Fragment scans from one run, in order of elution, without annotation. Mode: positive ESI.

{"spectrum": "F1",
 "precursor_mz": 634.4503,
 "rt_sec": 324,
 "mz": [123.1174, 133.0986, 135.0051, 138.1311, 146.1175, 149.1275, 171.9213, 175.1479, 192.1755, 280.1989, 324.0135, 422.1391, 441.2754, 448.3101, 489.3685, 490.3711, 493.2745, 499.9095],
 "intensity": [22.5, 36.6, 21.3, 22.1, 24.2, 21.3, 21.3, 40.4, 62.5, 21.7, 22.5, 23.8, 41.3, 22.1, 100.0, 57.0, 21.7, 23.0]}

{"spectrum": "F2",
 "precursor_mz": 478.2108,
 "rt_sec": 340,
 "mz": [70.0160, 193.1119, 196.1133, 206.0526, 218.1588, 223.0957, 242.0932, 265.2627, 295.1292, 315.1944, 351.2545, 360.7476, 377.0038, 381.1851, 425.3199, 435.1830, 452.1219, 475.1720],
 "intensity": [76.7, 71.7, 90.0, 75.0, 85.0, 91.7, 73.3, 86.7, 71.7, 78.3, 83.4, 98.4, 100.0, 86.7, 78.3, 73.3, 75.0, 73.3]}

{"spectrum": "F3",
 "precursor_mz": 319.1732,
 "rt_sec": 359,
 "mz": [107.0089, 145.0274, 149.8948, 157.1169, 162.9809, 163.0698, 169.0869, 179.0856, 187.0916, 187.1107, 193.0784, 204.1488, 219.0984, 219.1369, 220.1038, 275.2102, 317.1649, 317.2094],
 "intensity": [19.8, 12.7, 11.4, 10.8, 10.5, 11.4, 10.8, 13.6, 12.5, 11.2, 11.2, 10.8, 100.0, 19.2, 28.2, 13.3, 19.8, 52.9]}

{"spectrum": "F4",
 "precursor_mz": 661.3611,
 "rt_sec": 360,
 "mz": [134.0950, 195.0641, 211.0741, 237.1232, 299.1382, 304.1855, 349.1837, 398.2027, 403.2693, 425.2854, 447.2607, 448.2597, 537.2676, 555.2817, 562.3244, 563.3223, 570.2056, 659.3623],
 "intensity": [16.5, 10.8, 10.3, 16.0, 13.0, 10.5, 10.3, 17.8, 14.9, 19.5, 48.7, 40.0, 19.4, 11.6, 100.0, 29.1, 11.0, 10.7]}

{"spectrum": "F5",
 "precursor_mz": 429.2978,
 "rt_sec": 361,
 "mz": [98.9816, 126.0659, 138.9939, 144.0654, 145.1041, 153.1285, 245.1096, 259.1109, 287.2300, 314.8944, 315.1735, 341.1687, 356.8460, 384.2887, 385.8470, 389.1772, 427.2502, 427.3018],
 "intensity": [52.4, 57.3, 63.4, 67.0, 51.2, 51.2, 100.0, 52.4, 51.2, 62.2, 50.0, 54.8, 51.2, 57.3, 57.3, 59.7, 85.4, 52.4]}

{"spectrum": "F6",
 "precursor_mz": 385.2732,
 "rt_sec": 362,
 "mz": [133.0954, 161.1313, 181.0887, 183.1111, 231.9031, 239.1203, 241.1095, 267.1137, 282.7345, 316.0184, 319.1952, 334.9902, 339.7278, 351.0421, 353.0026, 366.2156, 383.2187, 383.2743],
 "intensity": [51.9, 38.9, 42.0, 36.6, 39.7, 38.2, 37.4, 55.7, 35.9, 36.6, 51.9, 41.2, 35.9, 39.7, 38.9, 41.2, 48.1, 100.0]}

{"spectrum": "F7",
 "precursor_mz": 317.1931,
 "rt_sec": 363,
 "mz": [78.0623, 102.9695, 107.0125, 131.0849, 151.0997, 164.0786, 187.0781, 189.0761, 193.0818, 211.1147, 214.9229, 219.0963, 221.0940, 221.1532, 249.1459, 299.1804, 313.2174, 315.2263],
 "intensity": [65.1, 58.1, 63.9, 100.0, 54.6, 59.3, 59.3, 55.8, 60.5, 62.8, 60.5, 91.8, 60.5, 55.8, 67.4, 56.9, 59.3, 73.2]}

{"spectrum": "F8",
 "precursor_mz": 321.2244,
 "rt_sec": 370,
 "mz": [119.0734, 135.0873, 135.1220, 145.1023, 217.1572, 217.2056, 219.0103, 233.1546, 245.1076, 261.1568, 270.9245, 277.2094, 299.1516, 300.7820, 303.2291, 319.1903, 319.2235, 319.2763],
 "intensity": [31.0, 33.6, 38.0, 31.6, 33.6, 32.9, 35.4, 42.4, 32.3, 32.3, 31.6, 35.4, 38.6, 33.6, 41.1, 77.2, 100.0, 31.6]}

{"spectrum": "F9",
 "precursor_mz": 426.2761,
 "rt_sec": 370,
 "mz": [115.9493, 164.0709, 199.0686, 202.0988, 205.0891, 215.9315, 257.1806, 285.0631, 288.9135, 302.7250, 328.2937, 337.2030, 343.2270, 355.1389, 356.0396, 373.2243, 399.8561, 409.3238],
 "intensity": [74.0, 68.8, 66.2, 70.1, 61.0, 77.9, 61.0, 76.6, 70.1, 63.6, 68.8, 94.8, 100.0, 58.4, 63.6, 59.7, 58.4, 61.0]}

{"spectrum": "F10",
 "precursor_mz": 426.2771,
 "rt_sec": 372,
 "mz": [355.2137],
 "intensity": [100.0]}

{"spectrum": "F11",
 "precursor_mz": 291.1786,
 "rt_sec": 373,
 "mz": [73.9383, 105.0623, 138.9847, 142.1205, 147.1131, 149.0190, 152.8308, 160.1301, 191.1095, 196.1248, 197.8035, 213.9205, 248.9042, 254.1185, 279.9575, 281.9290, 289.1023, 289.2067],
 "intensity": [67.9, 89.3, 76.8, 83.9, 73.2, 67.9, 78.6, 73.2, 83.9, 83.9, 75.0, 73.2, 82.1, 76.8, 78.6, 85.7, 100.0, 87.5]}

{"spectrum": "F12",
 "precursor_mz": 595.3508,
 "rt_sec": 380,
 "mz": [234.1241, 235.1306, 237.1587, 291.1929, 301.1356, 308.9202, 309.2034, 310.2060, 311.2119, 344.2859, 369.2474, 370.1735, 415.2453, 475.2783, 475.8208, 499.3844, 510.2611, 564.7601],
 "intensity": [5.2, 17.5, 4.6, 9.5, 6.9, 4.6, 100.0, 25.2, 5.4, 4.8, 5.0, 4.6, 4.6, 4.9, 4.7, 4.6, 5.6, 4.8]}

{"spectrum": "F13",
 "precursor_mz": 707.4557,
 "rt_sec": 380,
 "mz": [123.1184, 292.2042, 316.1860, 341.2055, 343.1973, 353.2134, 361.8652, 388.9863, 392.1684, 412.1471, 417.1563, 419.1859, 424.1775, 482.9149, 493.5042, 534.7706, 598.7923, 704.2668],
 "intensity": [55.8, 58.2, 60.5, 53.5, 59.3, 59.3, 57.0, 61.7, 66.3, 65.2, 61.7, 100.0, 57.0, 61.7, 62.8, 60.5, 55.8, 59.3]}

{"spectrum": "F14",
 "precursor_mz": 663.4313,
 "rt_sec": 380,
 "mz": [134.1013, 144.9225, 151.1088, 175.0897, 226.0255, 228.1039, 275.1107, 302.1399, 306.1071, 310.2053, 465.2716, 489.9250, 517.6911, 561.0155, 562.3245, 633.5997, 644.0629, 661.3921],
 "intensity": [33.1, 32.4, 31.0, 38.6, 31.0, 34.5, 46.9, 34.5, 33.8, 33.1, 44.1, 37.2, 33.8, 33.1, 34.5, 33.1, 33.8, 100.0]}

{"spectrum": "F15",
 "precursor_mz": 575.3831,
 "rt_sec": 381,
 "mz": [145.0639, 165.0972, 177.1096, 178.1128, 183.0822, 185.0994, 235.1294, 245.1542, 291.1860, 297.2354, 301.1421, 302.1503, 319.2191, 364.2012, 428.2370, 479.1609, 507.3281, 573.4062],
 "intensity": [30.6, 26.2, 25.7, 30.6, 26.2, 32.8, 38.8, 30.6, 100.0, 52.5, 42.6, 27.3, 27.3, 26.2, 35.5, 33.9, 31.2, 45.4]}

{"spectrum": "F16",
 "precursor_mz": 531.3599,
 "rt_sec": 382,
 "mz": [109.0656, 201.8974, 211.1468, 221.1386, 225.0358, 246.1551, 247.2054, 251.1608, 257.1417, 273.2219, 336.2562, 373.2234, 389.4057, 428.2404, 450.1321, 510.3351, 513.1761, 529.3696],
 "intensity": [23.4, 44.3, 25.4, 24.9, 26.4, 32.8, 23.9, 21.4, 20.9, 23.4, 19.9, 26.4, 26.4, 23.9, 19.9, 19.4, 25.9, 100.0]}

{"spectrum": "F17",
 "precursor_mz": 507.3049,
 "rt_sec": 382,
 "mz": [133.0980, 171.0598, 171.1978, 172.0739, 172.7900, 185.0179, 191.1840, 221.1356, 228.0974, 231.9521, 334.2846, 443.2252, 475.8069, 483.7980, 487.3460, 489.2943, 489.7920, 503.9304],
 "intensity": [92.2, 96.1, 86.3, 84.3, 94.1, 90.2, 92.2, 90.2, 86.3, 84.3, 88.3, 90.2, 84.3, 100.0, 88.3, 92.2, 90.2, 84.3]}

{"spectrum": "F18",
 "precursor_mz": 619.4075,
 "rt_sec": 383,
 "mz": [89.0620, 133.0822, 235.1295, 253.1018, 297.2440, 310.2019, 335.2745, 337.2307, 341.2666, 342.2684, 385.2897, 421.2110, 437.2920, 453.3056, 471.2258, 553.8169, 585.9028, 615.4707],
 "intensity": [68.5, 60.3, 97.3, 68.5, 64.4, 63.0, 71.3, 100.0, 80.8, 69.9, 69.9, 71.3, 63.0, 75.3, 68.5, 60.3, 60.3, 63.0]}

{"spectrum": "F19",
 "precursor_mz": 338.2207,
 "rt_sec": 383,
 "mz": [137.0584, 149.0930, 150.0981, 164.1167, 167.1023, 194.1273, 195.1302, 206.7999, 222.1495, 223.1295, 235.1331, 249.1373, 249.1624, 256.3067, 278.2591, 296.2494, 319.2220, 335.2321],
 "intensity": [8.2, 100.0, 11.2, 15.2, 10.0, 32.1, 8.5, 8.7, 8.4, 17.4, 33.0, 10.3, 8.4, 9.6, 10.0, 15.0, 49.6, 8.8]}

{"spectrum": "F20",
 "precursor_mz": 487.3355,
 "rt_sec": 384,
 "mz": [137.1003, 165.0922, 177.1314, 184.0179, 257.1007, 268.0981, 291.2324, 294.3004, 301.1548, 323.8730, 335.1811, 357.2159, 365.1325, 396.0128, 431.7865, 447.1063, 461.7902, 485.3407],
 "intensity": [85.3, 91.2, 91.2, 83.8, 91.2, 72.1, 79.4, 75.0, 77.9, 73.5, 70.6, 76.5, 75.0, 72.1, 72.1, 76.5, 94.1, 100.0]}

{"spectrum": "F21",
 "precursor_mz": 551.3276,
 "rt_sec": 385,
 "mz": [113.1314, 133.0859, 171.0684, 177.1098, 215.0915, 216.1043, 234.2836, 254.1322, 259.1187, 277.1832, 297.2478, 299.1175, 343.7105, 385.2277, 386.1931, 425.0148, 465.2483, 548.2571],
 "intensity": [55.7, 73.6, 48.1, 90.6, 46.2, 68.9, 67.9, 46.2, 55.7, 100.0, 48.1, 53.8, 47.2, 50.9, 51.9, 50.0, 71.7, 55.7]}

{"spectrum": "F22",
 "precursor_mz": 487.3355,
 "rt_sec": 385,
 "mz": [140.9632, 151.0284, 209.1250, 244.0620, 247.2062, 253.1528, 283.0039, 307.2682, 338.0260, 365.1482, 385.2238, 386.2596, 388.3277, 415.3460, 443.1720, 443.3147, 485.3440, 485.7935],
 "intensity": [49.4, 58.6, 48.3, 52.9, 100.0, 67.8, 51.7, 49.4, 56.3, 52.9, 49.4, 49.4, 56.3, 57.5, 51.7, 70.1, 93.1, 67.8]}

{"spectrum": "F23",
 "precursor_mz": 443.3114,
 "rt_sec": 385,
 "mz": [145.0977, 165.0515, 187.0708, 197.0772, 223.1416, 227.2333, 247.1374, 258.1105, 325.1738, 334.2021, 340.1591, 353.2439, 363.3097, 393.1905, 395.8747, 399.2876, 409.7673, 441.3238],
 "intensity": [37.2, 31.4, 31.4, 32.8, 32.1, 35.0, 34.3, 32.8, 51.1, 35.0, 35.8, 32.8, 31.4, 33.6, 37.2, 33.6, 39.4, 100.0]}

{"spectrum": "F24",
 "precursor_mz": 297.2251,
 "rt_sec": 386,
 "mz": [58.0116, 95.0874, 97.0981, 107.0899, 109.1016, 139.0555, 150.0587, 177.1235, 185.1375, 192.1075, 221.1983, 232.2135, 234.2317, 257.2493, 273.0880, 279.2319, 280.2364, 295.1786],
 "intensity": [15.7, 15.7, 15.2, 15.9, 14.7, 17.5, 17.5, 25.1, 14.4, 15.4, 15.2, 14.4, 15.4, 21.8, 23.8, 100.0, 19.2, 25.6]}

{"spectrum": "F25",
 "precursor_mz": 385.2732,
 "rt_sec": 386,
 "mz": [135.1128, 155.0018, 177.0553, 207.0520, 229.9896, 235.1311, 257.0753, 271.1174, 272.9693, 287.1335, 309.2038, 325.2142, 341.1285, 347.2542, 357.1108, 366.8499, 383.2279, 383.3251],
 "intensity": [54.9, 62.2, 100.0, 62.2, 57.3, 89.0, 62.2, 58.5, 54.9, 69.5, 90.3, 54.9, 61.0, 74.4, 68.3, 54.9, 80.5, 59.8]}

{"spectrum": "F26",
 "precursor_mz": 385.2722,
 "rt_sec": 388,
 "mz": [108.9951, 132.0899, 172.9342, 177.0475, 182.0818, 218.1127, 221.1153, 245.1074, 248.0326, 248.9770, 251.0792, 280.2779, 321.7131, 329.2426, 333.2416, 334.7511, 349.1815, 383.2448],
 "intensity": [40.8, 32.0, 32.0, 100.0, 36.0, 48.8, 37.6, 33.6, 32.8, 47.2, 33.6, 37.6, 39.2, 33.6, 33.6, 40.8, 32.8, 36.8]}

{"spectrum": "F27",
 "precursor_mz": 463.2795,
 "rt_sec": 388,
 "mz": [107.8946, 156.9803, 158.0569, 161.0763, 175.0265, 177.1234, 186.9915, 199.0922, 223.1680, 275.1106, 284.1865, 298.1642, 299.8954, 306.6679, 337.1651, 377.1870, 460.4026, 461.4022],
 "intensity": [41.7, 34.6, 37.0, 35.4, 34.6, 45.7, 33.9, 40.2, 35.4, 34.6, 34.6, 36.2, 33.1, 35.4, 78.8, 62.2, 100.0, 74.8]}

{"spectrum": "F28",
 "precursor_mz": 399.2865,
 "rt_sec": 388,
 "mz": [147.0724, 183.0256, 210.1044, 229.0758, 239.0966, 247.1369, 251.1801, 285.1671, 289.1671, 302.1364, 319.2213, 321.2385, 329.2101, 337.2428, 353.1992, 373.0395, 375.1875, 397.2971],
 "intensity": [49.1, 55.7, 53.8, 51.0, 75.5, 47.2, 47.2, 57.5, 55.7, 91.5, 100.0, 50.0, 46.2, 49.1, 65.1, 57.5, 47.2, 96.2]}

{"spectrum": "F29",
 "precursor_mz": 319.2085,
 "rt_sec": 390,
 "mz": [101.0602, 113.0933, 131.0903, 139.0533, 145.1001, 155.1071, 203.0707, 205.1578, 217.1266, 231.2109, 234.0705, 235.1344, 268.1996, 269.1391, 281.2455, 292.9945, 301.2228, 317.2099],
 "intensity": [63.7, 62.5, 65.0, 68.8, 70.0, 61.2, 65.0, 100.0, 66.2, 63.7, 60.0, 72.5, 58.8, 58.8, 60.0, 66.2, 78.8, 80.0]}

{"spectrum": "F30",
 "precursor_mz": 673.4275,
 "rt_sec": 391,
 "mz": [77.9800, 159.0396, 187.0739, 203.0605, 205.0797, 217.0794, 243.0960, 249.1628, 257.1159, 286.2880, 337.2365, 338.2237, 341.2066, 350.2913, 359.2177, 360.2199, 361.2339, 362.2240],
 "intensity": [8.0, 11.5, 8.4, 10.7, 9.3, 18.3, 8.3, 8.0, 11.6, 7.8, 20.0, 12.9, 14.9, 7.8, 100.0, 23.8, 10.4, 8.1]}

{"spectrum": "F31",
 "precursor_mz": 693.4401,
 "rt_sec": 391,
 "mz": [80.1051, 192.1104, 204.0674, 211.0637, 215.1020, 312.2634, 315.1576, 341.2072, 350.0939, 359.2137, 375.1938, 375.2268, 377.2243, 381.2001, 409.1713, 417.1937, 511.1601, 645.2263],
 "intensity": [49.5, 64.9, 60.5, 65.9, 64.9, 50.6, 55.0, 100.0, 58.3, 68.2, 92.4, 50.6, 82.5, 84.7, 50.6, 51.7, 52.8, 51.7]}

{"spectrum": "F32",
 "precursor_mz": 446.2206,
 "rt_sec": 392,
 "mz": [188.0873, 197.1552, 223.1414, 265.1570, 275.1900, 287.7881, 296.9593, 337.0858, 337.2303, 371.3885, 372.1253, 399.2129, 405.7358, 410.2848, 443.3347, 444.3369],
 "intensity": [4.0, 4.0, 4.4, 4.6, 4.1, 4.2, 4.6, 4.6, 13.3, 4.6, 4.1, 4.2, 4.0, 4.6, 100.0, 65.4]}

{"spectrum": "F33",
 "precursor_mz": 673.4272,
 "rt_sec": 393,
 "mz": [103.9821, 131.0107, 151.0379, 192.1212, 217.0828, 251.2118, 257.0465, 275.0447, 289.2654, 337.2332, 341.2069, 342.2057, 357.1506, 359.2152, 359.3331, 360.2186, 375.1932, 403.2740],
 "intensity": [7.6, 9.2, 12.5, 7.9, 13.9, 7.5, 8.4, 8.6, 8.9, 17.4, 12.7, 12.1, 8.9, 100.0, 8.1, 25.3, 7.6, 8.2]}

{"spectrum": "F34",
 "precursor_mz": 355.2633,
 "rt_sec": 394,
 "mz": [147.0845, 157.1026, 165.0999, 181.0922, 188.0901, 211.0655, 211.0923, 228.8952, 229.0736, 313.2926, 313.3331, 314.2904, 318.1818, 331.3041, 332.3033, 351.0139, 353.1976, 353.2688],
 "intensity": [21.3, 18.4, 24.6, 19.1, 21.7, 19.1, 17.7, 20.2, 30.9, 43.0, 18.4, 34.9, 20.6, 100.0, 23.5, 18.8, 30.5, 54.4]}

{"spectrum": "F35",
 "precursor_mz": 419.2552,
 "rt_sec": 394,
 "mz": [123.1185, 149.0219, 157.1026, 160.0701, 165.0001, 168.1081, 187.0815, 205.0919, 211.0605, 239.1487, 240.1521, 275.1669, 279.0532, 293.1310, 302.1573, 366.7239, 387.2494, 389.8544],
 "intensity": [38.5, 38.5, 46.2, 52.1, 40.2, 37.6, 46.2, 43.6, 41.9, 100.0, 36.8, 37.6, 60.7, 43.6, 46.2, 45.3, 49.6, 41.0]}

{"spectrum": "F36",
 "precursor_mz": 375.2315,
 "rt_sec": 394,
 "mz": [114.0923, 133.0845, 194.1070, 195.1228, 196.0278, 229.0729, 235.1402, 277.1481, 292.0852, 301.1407, 317.2098, 337.1005, 337.1480, 339.2343, 341.1983, 348.7578, 353.1945, 353.7225],
 "intensity": [78.9, 80.7, 78.9, 80.7, 89.5, 82.5, 84.2, 94.8, 77.2, 78.9, 91.2, 100.0, 86.0, 91.2, 73.7, 75.5, 77.2, 84.2]}

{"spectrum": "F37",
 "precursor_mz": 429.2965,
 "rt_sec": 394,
 "mz": [127.0068, 136.9209, 168.0694, 220.9319, 233.1150, 273.1238, 274.1773, 292.0784, 330.1932, 335.1905, 359.2213, 378.2665, 394.2413, 409.2689, 426.2933, 426.7681, 427.2122, 427.2993],
 "intensity": [48.6, 44.0, 54.1, 45.0, 68.8, 53.2, 45.0, 44.0, 46.8, 42.2, 66.1, 43.1, 44.0, 60.6, 65.1, 52.3, 45.9, 100.0]}

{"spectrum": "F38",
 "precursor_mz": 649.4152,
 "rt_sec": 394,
 "mz": [110.0324, 149.0972, 195.1288, 255.7621, 295.0896, 320.2371, 337.2346, 338.2347, 339.1920, 363.2562, 416.2668, 449.0485, 511.7580, 531.2510, 548.1501, 562.2893, 611.1678, 614.3899],
 "intensity": [6.4, 10.7, 6.6, 7.8, 6.6, 6.6, 100.0, 6.2, 6.4, 6.0, 9.3, 7.6, 6.0, 6.5, 7.2, 7.1, 6.8, 6.1]}

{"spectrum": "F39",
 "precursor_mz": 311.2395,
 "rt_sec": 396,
 "mz": [116.1552, 127.0831, 163.0731, 175.1531, 188.0028, 195.1400, 202.1017, 210.1508, 235.1303, 250.8998, 263.2001, 264.1955, 272.8871, 283.1343, 294.9359, 305.1645, 309.2079, 309.2334],
 "intensity": [34.3, 39.6, 31.3, 31.3, 36.6, 39.6, 34.3, 32.1, 100.0, 33.6, 32.1, 35.8, 32.1, 33.6, 46.2, 38.8, 34.3, 60.4]}

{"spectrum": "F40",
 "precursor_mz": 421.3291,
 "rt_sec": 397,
 "mz": [102.1356, 116.9935, 127.1461, 133.0852, 177.1159, 199.0746, 199.1560, 219.0969, 239.1543, 276.1952, 319.2377, 335.1900, 353.1881, 364.8405, 371.2148, 403.1790, 419.1786, 419.2756],
 "intensity": [12.6, 14.1, 12.8, 39.5, 19.5, 11.1, 11.3, 11.7, 32.8, 11.1, 11.3, 16.3, 17.1, 11.7, 11.9, 17.4, 24.7, 100.0]}

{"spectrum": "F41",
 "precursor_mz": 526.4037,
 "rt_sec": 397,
 "mz": [113.1358, 177.1121, 183.2039, 205.1380, 236.1397, 241.1358, 260.0777, 271.2560, 311.1708, 327.1961, 340.1924, 353.1956, 368.1668, 427.2173, 465.3694, 509.4005, 511.4080, 523.3866],
 "intensity": [44.6, 60.0, 35.4, 37.7, 43.1, 45.4, 35.4, 48.5, 35.4, 76.9, 35.4, 42.3, 39.2, 42.3, 38.4, 100.0, 58.4, 43.8]}

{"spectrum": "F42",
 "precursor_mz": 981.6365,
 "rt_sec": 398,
 "mz": [211.0671, 212.0694, 229.0762, 247.0862, 335.1906, 353.1997, 354.2047, 371.2085, 383.1770, 507.2988, 508.3019, 631.4209, 663.4092, 664.4139, 665.4199, 667.4459, 668.4495, 673.4606],
 "intensity": [49.0, 16.2, 95.2, 32.1, 95.0, 84.9, 36.2, 32.5, 28.8, 61.4, 24.9, 20.3, 100.0, 63.8, 16.2, 69.8, 46.8, 21.1]}

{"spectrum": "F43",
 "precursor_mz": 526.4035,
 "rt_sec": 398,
 "mz": [122.8895, 161.1327, 169.0132, 173.0790, 177.1139, 189.0064, 238.1109, 247.1006, 261.1064, 327.2016, 328.1977, 354.2033, 375.2150, 446.1871, 448.1526, 509.4066, 510.4112, 511.4090],
 "intensity": [12.7, 12.7, 12.7, 14.3, 25.7, 12.2, 13.8, 14.6, 23.6, 28.9, 18.8, 13.0, 15.4, 14.6, 13.5, 100.0, 43.2, 15.1]}

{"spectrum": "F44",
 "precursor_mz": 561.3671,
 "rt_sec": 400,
 "mz": [188.0822, 207.0866, 221.1927, 250.1094, 262.1553, 269.0902, 313.2597, 315.9320, 337.2692, 341.2099, 352.8515, 445.2909, 450.2006, 461.1156, 510.1439, 541.3829, 554.3427, 559.4575],
 "intensity": [58.6, 58.6, 59.8, 62.2, 48.8, 51.2, 53.7, 54.9, 54.9, 87.8, 48.8, 69.5, 100.0, 57.3, 61.0, 53.7, 53.7, 54.9]}

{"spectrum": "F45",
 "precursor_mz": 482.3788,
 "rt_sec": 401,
 "mz": [105.0690, 188.1069, 215.1103, 222.9903, 227.2426, 238.0521, 256.9131, 264.1249, 341.2028, 353.2118, 360.2061, 410.0580, 426.6623, 452.2734, 465.1764, 465.3792, 466.3869, 467.3794],
 "intensity": [18.3, 20.6, 17.9, 19.8, 17.9, 22.6, 23.7, 17.9, 17.5, 18.3, 17.5, 19.5, 22.6, 17.9, 17.5, 100.0, 17.1, 21.4]}

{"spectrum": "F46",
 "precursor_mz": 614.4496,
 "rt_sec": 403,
 "mz": [227.1770, 234.0925, 289.1602, 299.2526, 300.0174, 301.1700, 311.2523, 319.2271, 320.2141, 335.2262, 396.1927, 409.4382, 431.3516, 497.3127, 544.8025, 558.7858, 593.3043, 597.4559],
 "intensity": [34.4, 38.9, 38.2, 36.6, 35.9, 34.4, 46.6, 100.0, 40.5, 32.8, 36.6, 32.8, 37.4, 35.1, 40.5, 38.9, 34.4, 48.1]}

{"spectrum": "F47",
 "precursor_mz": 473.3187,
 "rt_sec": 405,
 "mz": [120.9709, 147.9240, 167.0809, 191.1358, 204.0284, 207.0844, 229.0952, 244.1407, 265.1033, 275.1848, 283.1657, 364.3324, 365.2561, 369.2418, 422.9796, 430.7885, 471.2456, 471.8074],
 "intensity": [53.9, 69.2, 61.6, 65.4, 59.0, 71.8, 68.0, 60.3, 52.6, 57.7, 61.6, 74.4, 70.5, 66.7, 57.7, 56.4, 100.0, 55.1]}

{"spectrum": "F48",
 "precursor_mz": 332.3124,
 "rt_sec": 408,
 "mz": [91.0552, 111.1215, 123.1171, 127.1490, 133.0859, 151.0966, 163.0741, 175.1059, 205.0849, 240.2699, 265.1564, 271.1639, 279.1249, 280.1200, 285.1859, 314.0296, 314.0613, 330.2244],
 "intensity": [20.1, 12.4, 12.4, 12.0, 71.8, 100.0, 13.9, 12.2, 47.6, 21.1, 12.2, 25.8, 12.2, 14.1, 12.2, 12.4, 12.0, 17.9]}

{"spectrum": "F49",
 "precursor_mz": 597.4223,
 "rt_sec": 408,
 "mz": [111.1194, 125.0793, 128.1541, 132.1022, 133.0907, 221.1287, 304.2144, 311.2548, 312.2616, 313.2697, 316.3829, 355.2425, 355.2787, 381.8154, 387.1462, 443.1705, 573.1621, 595.3755],
 "intensity": [6.9, 5.5, 5.1, 5.4, 6.7, 5.5, 6.2, 100.0, 17.3, 8.7, 5.3, 6.6, 8.2, 5.1, 5.4, 5.1, 6.0, 21.4]}

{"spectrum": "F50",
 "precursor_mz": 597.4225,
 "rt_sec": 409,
 "mz": [100.1104, 177.1057, 221.1392, 271.1647, 311.2540, 312.2534, 313.0772, 352.2469, 353.1290, 355.2805, 413.2770, 415.2446, 470.2432, 508.0119, 522.2363, 526.8356, 593.8521, 595.3847],
 "intensity": [6.2, 7.8, 6.4, 5.8, 100.0, 22.9, 8.4, 7.0, 7.0, 8.6, 6.1, 11.2, 6.4, 7.0, 6.7, 6.4, 6.6, 11.6]}

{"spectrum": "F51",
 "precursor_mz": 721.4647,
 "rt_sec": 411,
 "mz": [207.0925, 241.0958, 256.1131, 259.1671, 265.1480, 313.2821, 325.2831, 442.2391, 447.8991, 465.3310, 469.1944, 482.7372, 559.7405, 565.2869, 696.3214, 712.8037, 718.3727, 719.5521],
 "intensity": [79.2, 86.8, 84.9, 90.6, 77.3, 90.6, 96.2, 81.1, 84.9, 75.5, 77.3, 88.7, 92.4, 100.0, 94.3, 92.4, 79.2, 98.1]}

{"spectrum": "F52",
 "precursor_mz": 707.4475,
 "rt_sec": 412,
 "mz": [181.1709, 199.1539, 214.1727, 251.1281, 311.2540, 343.2363, 355.2799, 356.2895, 396.1340, 417.2641, 419.3162, 449.1523, 491.3123, 493.2597, 575.2935, 577.3146, 697.3164, 705.3174],
 "intensity": [75.0, 78.6, 76.8, 83.9, 100.0, 83.9, 92.9, 82.2, 87.5, 73.2, 80.4, 92.9, 92.9, 76.8, 91.1, 80.4, 75.0, 78.6]}

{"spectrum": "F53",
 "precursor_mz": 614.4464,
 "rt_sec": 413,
 "mz": [121.1002, 163.1146, 225.1570, 280.1597, 287.1958, 291.2338, 308.2403, 311.2568, 312.2519, 333.1965, 337.2413, 343.2236, 390.1396, 415.2504, 447.0584, 487.2049, 500.7894, 600.2433],
 "intensity": [66.7, 58.7, 58.7, 60.0, 74.7, 60.0, 58.7, 66.7, 100.0, 68.0, 62.7, 65.3, 66.7, 85.3, 65.3, 68.0, 58.7, 69.3]}

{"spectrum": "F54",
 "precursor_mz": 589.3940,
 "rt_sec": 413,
 "mz": [140.0298, 173.1318, 251.1221, 293.2108, 305.1316, 311.2534, 329.1800, 348.0209, 360.1661, 446.7223, 447.3703, 461.3615, 493.2646, 495.7963, 542.2219, 549.0815, 578.8513, 587.4109],
 "intensity": [35.6, 26.9, 26.9, 28.1, 28.8, 100.0, 26.3, 29.4, 26.3, 35.6, 28.1, 26.3, 31.9, 34.4, 30.0, 27.5, 33.1, 31.9]}

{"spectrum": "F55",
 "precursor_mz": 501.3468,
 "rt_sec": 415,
 "mz": [122.0944, 133.0830, 232.0933, 251.0870, 287.1080, 295.2588, 312.2155, 342.3260, 363.1406, 385.2449, 393.6817, 420.1968, 421.0213, 427.0953, 458.3307, 498.3331, 499.3624, 499.8010],
 "intensity": [24.7, 25.2, 23.2, 25.8, 23.7, 24.7, 23.2, 25.8, 23.7, 26.8, 26.8, 24.7, 29.3, 24.7, 29.8, 40.9, 100.0, 34.8]}

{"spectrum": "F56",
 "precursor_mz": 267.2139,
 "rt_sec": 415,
 "mz": [73.0857, 114.0376, 131.0793, 151.0094, 153.9611, 169.0444, 179.8392, 187.1478, 191.1817, 194.1314, 203.1424, 212.1447, 224.2768, 230.1555, 244.8160, 250.0757, 252.8657, 254.0889],
 "intensity": [63.0, 67.9, 55.6, 61.7, 66.7, 65.4, 53.1, 55.6, 71.6, 71.6, 51.8, 100.0, 53.1, 65.4, 64.2, 53.1, 55.6, 51.8]}

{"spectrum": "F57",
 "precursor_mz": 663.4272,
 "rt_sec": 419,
 "mz": [181.0212, 269.1048, 288.9190, 311.2575, 323.2192, 331.2018, 341.1309, 349.1730, 357.2036, 378.8928, 430.8638, 439.1993, 449.3217, 617.4865, 617.8031, 642.2659, 655.3401, 661.2893],
 "intensity": [61.1, 79.2, 59.7, 100.0, 66.7, 73.6, 63.9, 72.2, 62.5, 61.1, 70.8, 66.7, 66.7, 63.9, 83.3, 66.7, 68.1, 63.9]}

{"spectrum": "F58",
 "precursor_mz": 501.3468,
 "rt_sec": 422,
 "mz": [151.0879, 158.9676, 171.1160, 173.0977, 188.1022, 204.1111, 261.1263, 275.2050, 311.2600, 341.7816, 357.2447, 360.8538, 369.0627, 408.1354, 435.2455, 459.3014, 499.2664, 499.3571],
 "intensity": [53.6, 66.7, 60.7, 65.5, 55.9, 60.7, 64.3, 54.8, 100.0, 54.8, 55.9, 58.4, 53.6, 71.5, 61.9, 75.0, 59.5, 63.1]}

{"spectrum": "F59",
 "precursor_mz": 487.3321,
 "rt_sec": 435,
 "mz": [142.9417, 147.0824, 158.9971, 199.1645, 311.2646, 324.1282, 368.9463, 383.1527, 401.9970, 408.7812, 424.1663, 456.2012, 461.7613, 464.8680, 466.3446, 468.3294, 485.2456, 485.3396],
 "intensity": [18.5, 16.1, 14.8, 18.5, 16.4, 17.9, 14.5, 17.9, 15.7, 17.9, 14.8, 16.1, 14.5, 14.5, 15.1, 15.1, 100.0, 20.1]}

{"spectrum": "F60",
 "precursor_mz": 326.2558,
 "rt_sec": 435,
 "mz": [81.0055, 108.0707, 132.1245, 143.0790, 153.0925, 171.0840, 214.9138, 241.2039, 254.1198, 254.1705, 258.1267, 264.9794, 267.2489, 274.0824, 285.2721, 290.2011, 298.9319, 308.2078],
 "intensity": [81.7, 70.0, 70.0, 61.7, 65.0, 58.3, 70.0, 68.4, 68.4, 73.3, 86.7, 71.7, 90.0, 68.4, 60.0, 75.0, 70.0, 100.0]}

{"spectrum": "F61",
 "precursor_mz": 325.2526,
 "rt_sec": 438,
 "mz": [124.0085, 133.0646, 137.8385, 167.1427, 234.1689, 269.1990, 271.1979, 277.1893, 282.2756, 284.9336, 289.1079, 292.1514, 297.7022, 307.1405, 317.2186, 321.7686, 323.2535, 323.3449],
 "intensity": [65.0, 63.3, 70.0, 73.3, 91.6, 80.0, 80.0, 80.0, 65.0, 75.0, 73.3, 95.0, 61.7, 68.3, 76.7, 61.7, 100.0, 93.3]}

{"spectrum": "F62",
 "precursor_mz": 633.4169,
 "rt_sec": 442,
 "mz": [148.1060, 164.0288, 197.7860, 199.0813, 216.9286, 263.2019, 322.2336, 326.2798, 334.2406, 345.2383, 371.1728, 387.4051, 400.1776, 443.3301, 444.1896, 459.4444, 529.1973, 628.4202],
 "intensity": [37.2, 45.7, 38.0, 47.3, 41.9, 41.1, 42.6, 100.0, 40.3, 45.0, 45.7, 38.0, 40.3, 48.1, 47.3, 38.8, 41.9, 53.5]}

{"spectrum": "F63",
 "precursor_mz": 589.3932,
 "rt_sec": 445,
 "mz": [183.0970, 201.0376, 225.1124, 283.0791, 289.1827, 313.1731, 325.2638, 333.1277, 347.2601, 405.4179, 458.7744, 475.3250, 478.1062, 525.1846, 575.3275, 587.3069, 587.3804, 587.4799],
 "intensity": [45.0, 41.3, 45.9, 43.1, 50.5, 43.1, 41.3, 41.3, 49.6, 100.0, 41.3, 47.7, 67.9, 44.1, 43.1, 42.2, 41.3, 70.6]}

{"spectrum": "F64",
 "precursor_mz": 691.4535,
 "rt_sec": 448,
 "mz": [93.0680, 149.1614, 192.1777, 226.9497, 267.9632, 291.0881, 299.1654, 313.0852, 325.2675, 326.2709, 371.1610, 376.8576, 392.8218, 451.5011, 563.2516, 642.4825, 687.9152, 689.4720],
 "intensity": [40.9, 32.1, 40.1, 62.0, 38.7, 31.4, 37.9, 41.6, 100.0, 37.2, 32.1, 35.8, 35.8, 40.1, 39.4, 35.0, 38.7, 40.1]}

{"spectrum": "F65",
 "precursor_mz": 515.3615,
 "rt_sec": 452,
 "mz": [91.0627, 115.0516, 182.9971, 199.0668, 226.9501, 235.1262, 241.0686, 245.1463, 262.1208, 297.0673, 302.1071, 392.7621, 393.1843, 414.4559, 415.1612, 450.1440, 513.2718, 513.3551],
 "intensity": [54.9, 56.1, 59.7, 51.2, 54.9, 95.1, 57.3, 52.4, 58.5, 53.6, 60.9, 62.2, 57.3, 63.4, 64.6, 69.5, 53.6, 100.0]}

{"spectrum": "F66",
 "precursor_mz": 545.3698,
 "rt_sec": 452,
 "mz": [150.1449, 235.1275, 242.0895, 247.1572, 256.1297, 292.9003, 305.1381, 325.1692, 337.2353, 352.2100, 359.6936, 360.4301, 360.8987, 401.0810, 406.2875, 474.8603, 494.3520, 543.1414],
 "intensity": [54.5, 53.3, 51.9, 68.8, 68.8, 53.3, 64.9, 59.7, 72.7, 55.8, 57.1, 59.7, 58.5, 53.3, 58.5, 50.6, 50.6, 100.0]}

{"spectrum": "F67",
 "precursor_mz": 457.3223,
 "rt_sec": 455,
 "mz": [139.0748, 175.0430, 199.1508, 225.0939, 251.7304, 288.1945, 289.7000, 332.2592, 347.2044, 386.1629, 399.2131, 410.2318, 413.3134, 415.2640, 442.3442, 447.8954, 455.3053, 455.7854],
 "intensity": [83.6, 68.7, 68.7, 74.6, 82.1, 85.1, 71.6, 91.0, 76.1, 92.5, 80.6, 73.1, 73.1, 100.0, 70.2, 80.6, 85.1, 76.1]}

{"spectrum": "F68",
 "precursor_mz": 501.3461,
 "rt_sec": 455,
 "mz": [158.9798, 190.0228, 193.0942, 209.1198, 211.0642, 216.8897, 218.0079, 235.1350, 261.1192, 271.0959, 299.7278, 303.1176, 323.1655, 339.1623, 352.2169, 352.4000, 467.2828, 481.2128],
 "intensity": [100.0, 85.5, 70.9, 72.7, 89.2, 85.5, 91.0, 72.7, 76.4, 92.8, 92.8, 78.2, 74.6, 94.6, 80.0, 74.6, 100.0, 81.9]}

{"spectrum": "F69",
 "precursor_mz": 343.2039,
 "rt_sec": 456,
 "mz": [111.1169, 112.9475, 120.0552, 141.1290, 150.9749, 181.1008, 185.1190, 187.1528, 215.1345, 220.0992, 266.2772, 279.2004, 318.9217, 320.2239, 321.1702, 321.6945, 341.1755, 341.2641],
 "intensity": [59.5, 64.3, 59.5, 59.5, 67.8, 60.7, 63.1, 64.3, 66.6, 58.3, 67.8, 64.3, 61.9, 75.0, 77.4, 60.7, 100.0, 75.0]}

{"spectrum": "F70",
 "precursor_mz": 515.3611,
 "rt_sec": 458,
 "mz": [215.1199, 223.1808, 251.0834, 268.3045, 313.2869, 316.2758, 330.0787, 333.2139, 355.2076, 356.2136, 359.2741, 376.1767, 411.1554, 450.1389, 450.5402, 477.2087, 486.7515, 512.3337],
 "intensity": [64.6, 76.9, 67.7, 66.2, 76.9, 80.0, 92.3, 78.5, 70.8, 83.1, 84.6, 64.6, 69.2, 76.9, 61.6, 61.6, 100.0, 80.0]}

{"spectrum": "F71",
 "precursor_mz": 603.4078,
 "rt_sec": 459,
 "mz": [135.0091, 263.1168, 309.2117, 311.2536, 319.2202, 323.2003, 325.2689, 338.2317, 398.9186, 413.3495, 453.3494, 482.8992, 491.1213, 550.8205, 554.1326, 584.4941, 586.3480, 601.4105],
 "intensity": [45.9, 42.2, 52.3, 48.6, 83.5, 100.0, 46.8, 46.8, 49.5, 48.6, 46.8, 45.9, 49.5, 43.1, 51.4, 52.3, 52.3, 57.8]}

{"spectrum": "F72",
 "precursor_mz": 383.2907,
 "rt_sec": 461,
 "mz": [86.0897, 91.0625, 107.0840, 131.0266, 167.0651, 181.1223, 213.1249, 259.1288, 278.0144, 299.1614, 322.2250, 359.3494, 363.8531, 364.2823, 366.6984, 380.0583, 381.2465, 381.2948],
 "intensity": [47.6, 45.1, 43.4, 45.1, 44.3, 60.6, 41.8, 100.0, 41.8, 70.5, 41.0, 47.6, 41.0, 42.6, 42.6, 45.1, 43.4, 63.9]}

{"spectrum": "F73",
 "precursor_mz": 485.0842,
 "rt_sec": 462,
 "mz": [55.9566, 185.0543, 192.1082, 221.8628, 241.0684, 247.1350, 279.1718, 293.7249, 320.1779, 327.2033, 359.2739, 360.2899, 414.2650, 419.3319, 429.1992, 482.2841, 482.8148, 483.3143],
 "intensity": [74.6, 65.7, 71.6, 100.0, 80.6, 64.2, 83.6, 85.1, 82.1, 76.1, 79.1, 73.1, 73.1, 67.1, 79.1, 71.6, 68.6, 82.1]}

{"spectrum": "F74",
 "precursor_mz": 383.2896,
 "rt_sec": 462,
 "mz": [145.1053, 169.0986, 179.0686, 185.0353, 199.1115, 231.1299, 239.1240, 257.1976, 268.1384, 268.8363, 273.1816, 274.1937, 286.1709, 299.1597, 347.8641, 351.2466, 369.1345, 381.3443],
 "intensity": [67.0, 48.3, 100.0, 54.9, 49.5, 64.8, 50.5, 50.5, 51.7, 54.9, 98.9, 56.0, 50.5, 79.1, 53.9, 49.5, 60.4, 86.8]}

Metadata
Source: Cyanobacteria
Instrument: maXis
Preparation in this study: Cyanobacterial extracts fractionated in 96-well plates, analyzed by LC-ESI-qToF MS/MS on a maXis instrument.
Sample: method: LC-ESI-qToF MS/MS, maXis
Dataset: Cyanobacteria
